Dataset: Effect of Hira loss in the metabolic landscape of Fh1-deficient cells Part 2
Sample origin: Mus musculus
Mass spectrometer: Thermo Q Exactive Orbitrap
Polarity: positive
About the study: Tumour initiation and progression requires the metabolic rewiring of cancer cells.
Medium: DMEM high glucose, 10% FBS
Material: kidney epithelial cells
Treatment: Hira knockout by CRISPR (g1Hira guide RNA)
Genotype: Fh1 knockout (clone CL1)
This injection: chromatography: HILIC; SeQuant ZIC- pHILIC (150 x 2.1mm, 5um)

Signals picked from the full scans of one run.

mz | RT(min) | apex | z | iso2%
73.790 | 10.81 | 3.5e5 | - | -
224.185 | 10.81 | 3.0e5 | - | -
316.161 | 10.81 | 2.7e5 | - | -
160.097 | 10.81 | 2.5e5 | - | -
564.358 | 10.81 | 2.0e5 | - | -
400.244 | 10.83 | 4.5e5 | - | -
428.036 | 10.83 | 3.5e5 | - | -
84.042 | 10.83 | 3.3e5 | - | -
73.789 | 10.83 | 2.5e5 | - | -
801.518 | 10.83 | 2.4e5 | - | -
76.021 | 10.85 | 7.0e5 | - | -
77.022 | 10.85 | 6.9e5 | - | -
162.022 | 10.85 | 6.9e5 | - | -
136.589 | 10.85 | 4.8e5 | - | -
291.064 | 10.85 | 4.5e5 | - | -
76.019 | 10.85 | 3.2e5 | - | -
100.021 | 10.85 | 3.0e5 | - | -
290.080 | 10.85 | 3.0e5 | - | -
142.032 | 10.85 | 2.8e5 | - | -
177.033 | 10.85 | 2.8e5 | - | -
366.144 | 10.85 | 2.5e5 | - | -
150.076 | 10.85 | 2.1e5 | - | -
222.170 | 10.85 | 1.9e5 | - | -
298.096 | 10.87 | 6.4e5 | - | -
306.075 | 10.87 | 4.6e5 | - | -
245.059 | 10.87 | 4.4e5 | - | -
501.168 | 10.87 | 3.6e5 | - | -
88.112 | 10.87 | 2.9e5 | - | -
344.228 | 10.87 | 2.5e5 | - | -
308.106 | 10.89 | 1.1e6 | - | -
76.021 | 10.89 | 6.0e5 | - | -
308.236 | 10.89 | 4.3e5 | - | -
466.769 | 10.89 | 3.5e5 | - | -
131.107 | 10.89 | 3.2e5 | - | -
240.142 | 10.89 | 2.7e5 | - | -
191.111 | 10.89 | 2.4e5 | - | -
404.187 | 10.89 | 2.4e5 | - | -
148.054 | 10.91 | 1.0e6 | - | -
333.176 | 10.91 | 7.3e5 | - | -
473.119 | 10.91 | 5.4e5 | - | -
